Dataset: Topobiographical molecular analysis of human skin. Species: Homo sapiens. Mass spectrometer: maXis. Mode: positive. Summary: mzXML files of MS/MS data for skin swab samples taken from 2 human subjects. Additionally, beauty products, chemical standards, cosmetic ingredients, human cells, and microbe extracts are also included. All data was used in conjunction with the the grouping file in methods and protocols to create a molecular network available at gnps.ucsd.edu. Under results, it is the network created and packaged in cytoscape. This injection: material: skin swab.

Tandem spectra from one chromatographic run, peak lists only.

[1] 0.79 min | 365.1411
No.	Mass	rel. int. (%)
1	365.138	100
2	344.842	7
3	243.104	5
4	194.017	7

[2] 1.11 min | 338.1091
No.	Mass	rel. int. (%)
1	338.106	100
2	311.185	25
3	297.030	24
4	277.175	24
5	265.092	22
6	209.078	33
7	142.074	25

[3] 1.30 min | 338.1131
No.	Mass	rel. int. (%)
1	338.108	100
2	336.322	23
3	331.239	23
4	302.206	23
5	297.864	26
6	245.973	25
7	181.008	27
8	141.970	26
9	123.115	27

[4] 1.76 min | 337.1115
No.	Mass	rel. int. (%)
1	335.216	52
2	313.138	100
3	313.072	69
4	233.067	76
5	190.969	69
6	109.100	72

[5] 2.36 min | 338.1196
No.	Mass	rel. int. (%)
1	321.203	33
2	319.223	56
3	299.974	100
4	298.853	42
5	276.970	42
6	258.175	44
7	246.984	44
8	191.184	47
9	182.201	42

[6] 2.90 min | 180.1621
No.	Mass	rel. int. (%)
1	175.063	13
2	169.097	8
3	164.137	25
4	163.132	100
5	163.026	10
6	154.075	57
7	145.016	17
8	129.021	11
9	128.058	9
10	126.043	42
11	119.054	13
12	108.074	10
13	107.070	98
14	101.094	18

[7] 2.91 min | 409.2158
No.	Mass	rel. int. (%)
1	364.204	6
2	363.206	13
3	266.099	6
4	265.096	20
5	249.090	11
6	248.089	14
7	247.085	100
8	202.088	7
9	175.063	8
10	149.050	12
11	131.037	7
12	129.021	9
13	113.028	7
14	111.012	10

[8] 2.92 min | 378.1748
No.	Mass	rel. int. (%)
1	335.159	22
2	334.145	36
3	332.150	21
4	305.141	21
5	236.062	25
6	235.064	100
7	218.055	46
8	217.054	70
9	191.037	27
10	189.022	27
11	142.952	19
12	134.973	28
13	132.961	26
14	116.963	35

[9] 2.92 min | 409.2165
No.	Mass	rel. int. (%)
1	363.203	8
2	265.099	33
3	248.086	24
4	247.086	100
5	219.093	8
6	193.073	8
7	182.110	11
8	175.058	7
9	167.062	11
10	149.046	17
11	131.039	15
12	129.024	14
13	113.029	8
14	111.011	9

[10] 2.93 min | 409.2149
No.	Mass	rel. int. (%)
1	363.208	14
2	313.110	12
3	266.099	19
4	265.097	31
5	249.086	6
6	248.088	12
7	247.085	100
8	194.087	7
9	182.102	6
10	167.062	7
11	157.058	9
12	149.051	8
13	131.037	12
14	113.032	6

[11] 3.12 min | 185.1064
No.	Mass	rel. int. (%)
1	181.948	78
2	164.116	81
3	147.933	59
4	146.993	59
5	145.925	66
6	141.957	100
7	127.096	53
8	118.945	63

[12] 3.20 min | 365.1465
No.	Mass	rel. int. (%)
1	363.143	28
2	325.071	24
3	268.884	20
4	267.165	24
5	243.108	32
6	242.952	20
7	205.130	25
8	199.014	21
9	186.124	21
10	185.113	100
11	183.149	21
12	122.974	21

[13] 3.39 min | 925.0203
No.	Mass	rel. int. (%)
1	923.014	33
2	922.010	100
3	789.992	15
4	677.973	16
5	565.964	10
6	563.974	5
7	545.958	6
8	543.963	6
9	454.937	5
10	453.950	5
11	433.943	5
12	321.930	6
13	247.934	6
14	229.920	6

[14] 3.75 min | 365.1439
No.	Mass	rel. int. (%)
1	302.863	64
2	281.071	64
3	244.103	100
4	243.100	45
5	110.979	64
6	107.967	61

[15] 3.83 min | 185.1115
No.	Mass	rel. int. (%)
1	185.115	100
2	181.126	8
3	168.978	7
4	163.114	16
5	163.004	6
6	145.104	10
7	143.993	7
8	141.956	6
9	128.944	6
10	127.096	7
11	125.055	7
12	117.983	7
13	105.033	7
14	99.065	6

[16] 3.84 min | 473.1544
No.	Mass	rel. int. (%)
1	300.043	7
2	299.078	10
3	298.068	32
4	297.063	100
5	281.158	7
6	280.057	9
7	279.055	52
8	243.020	6
9	215.018	18
10	198.009	6
11	197.013	11
12	192.037	7
13	179.001	9
14	160.992	24

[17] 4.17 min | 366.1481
No.	Mass	rel. int. (%)
1	336.887	79
2	320.161	100
3	299.200	79
4	262.110	96
5	193.118	79
6	185.116	88
7	163.073	83
8	154.941	88

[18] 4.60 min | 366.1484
No.	Mass	rel. int. (%)
1	327.081	100
2	303.289	88
3	297.178	76
4	283.089	76
5	281.872	84
6	258.175	96
7	221.066	80
8	218.870	88
9	155.139	76

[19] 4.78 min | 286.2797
No.	Mass	rel. int. (%)
1	286.276	100
2	284.250	30
3	271.040	36
4	269.259	19
5	268.261	52
6	262.245	31
7	243.243	33
8	239.229	30
9	238.218	30
10	209.015	34
11	177.042	31
12	163.150	36
13	113.056	31
14	95.083	31

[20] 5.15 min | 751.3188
No.	Mass	rel. int. (%)
1	525.661	8
2	439.198	10
3	438.194	30
4	437.192	100
5	434.233	6
6	415.207	9
7	398.188	7
8	338.097	7
9	337.108	4
10	267.103	5

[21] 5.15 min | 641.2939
No.	Mass	rel. int. (%)
1	641.286	52
2	471.167	24
3	437.200	17
4	435.188	28
5	434.687	59
6	434.187	100
7	391.103	28
8	367.653	28
9	300.113	46
10	242.079	14
11	233.075	49
12	166.040	16
13	119.086	44
14	98.978	15

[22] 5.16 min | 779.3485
No.	Mass	rel. int. (%)
1	439.202	5
2	438.197	22
3	437.194	100
4	433.239	10
5	416.218	6
6	416.082	8
7	367.154	7
8	366.140	11
9	365.136	13
10	136.084	7

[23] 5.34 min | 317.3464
No.	Mass	rel. int. (%)
1	288.182	57
2	197.098	69
3	194.034	66
4	177.977	63
5	159.966	63
6	158.003	54
7	149.083	66
8	149.058	100
9	141.961	60
10	139.889	54
11	114.098	60
12	106.084	63
13	106.036	57
14	105.031	66

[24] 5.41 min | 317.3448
No.	Mass	rel. int. (%)
1	298.306	29
2	289.892	29
3	282.246	26
4	206.191	29
5	205.164	34
6	184.063	32
7	155.147	28
8	150.064	25
9	149.059	100
10	141.166	28
11	106.083	36
12	105.035	33
13	97.972	26

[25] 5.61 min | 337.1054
No.	Mass	rel. int. (%)
1	337.104	100
2	325.140	10
3	314.085	6
4	241.105	6
5	238.900	5
6	198.070	5
7	191.101	6
8	141.956	7
9	117.067	6
10	100.930	5

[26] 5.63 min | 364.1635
No.	Mass	rel. int. (%)
1	364.160	100
2	325.208	17
3	323.161	14
4	298.180	20
5	149.030	25

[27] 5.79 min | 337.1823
No.	Mass	rel. int. (%)
1	317.931	83
2	299.183	87
3	290.888	96
4	269.928	91
5	257.154	87
6	249.180	91
7	247.250	100
8	239.235	91
9	110.093	100

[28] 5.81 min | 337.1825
No.	Mass	rel. int. (%)
1	337.179	100
2	335.222	16
3	314.040	19
4	295.853	15
5	214.865	16
6	149.098	15
7	114.135	16

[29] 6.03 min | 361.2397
No.	Mass	rel. int. (%)
1	361.235	100
2	333.125	5
3	249.261	5
4	243.110	5
5	164.071	5
6	163.077	39
7	126.981	6
8	105.035	7

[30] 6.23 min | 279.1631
No.	Mass	rel. int. (%)
1	258.914	6
2	236.992	6
3	236.934	6
4	221.105	6
5	195.140	7
6	192.908	6
7	189.163	6
8	187.074	7
9	169.949	6
10	167.029	11
11	164.152	7
12	150.030	23
13	149.023	100
14	121.027	5
